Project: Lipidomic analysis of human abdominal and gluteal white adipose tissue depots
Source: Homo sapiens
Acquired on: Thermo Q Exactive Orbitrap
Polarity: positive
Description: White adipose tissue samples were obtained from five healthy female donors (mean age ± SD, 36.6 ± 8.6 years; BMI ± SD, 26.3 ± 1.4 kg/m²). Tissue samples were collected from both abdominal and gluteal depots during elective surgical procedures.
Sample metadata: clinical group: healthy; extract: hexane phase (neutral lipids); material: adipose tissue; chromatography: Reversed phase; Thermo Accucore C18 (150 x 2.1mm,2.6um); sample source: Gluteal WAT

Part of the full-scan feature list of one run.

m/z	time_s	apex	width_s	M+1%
542.8234	2032	5.3e4	51	-
659.5851	2032	4.6e4	62	-
330.2281	2032	3.6e4	14	-
681.4859	2032	3.6e4	41	-
413.2674	2032	3.3e4	32	-
712.5736	2035	3.6e4	30	-
552.3952	2040	3.6e4	32	-
279.1963	2043	3.9e4	57	-
837.7385	2043	3.8e4	70	-
517.3950	2043	3.3e4	19	-
804.6727	2048	4.1e4	51	-
297.1702	2048	4.0e4	35	-
544.8264	2048	3.7e4	32	-
272.8769	2048	3.6e4	30	-
359.9534	2054	3.8e4	27	-
313.2015	2054	3.7e4	24	-
311.1860	2056	3.3e4	40	-
340.2941	2059	3.3e4	21	-
313.9034	2062	4.3e4	56	-
538.8112	2062	3.9e4	54	-
736.6465	2062	3.7e4	29	-
810.7566	2062	3.6e4	37	-
930.8501	2062	3.4e4	19	-
284.2227	2064	4.3e4	24	-
440.3189	2067	4.1e4	29	-
302.1452	2067	3.3e4	35	-
503.3786	2070	3.7e4	29	-
295.2123	2072	4.0e4	40	-
845.7461	2072	3.4e4	24	-
261.0930	2078	4.0e4	35	-
888.8035	2078	3.9e4	70	-
633.8174	2080	3.8e4	19	-
659.7517	2083	3.8e4	24	-
391.3260	2083	3.2e4	13	-
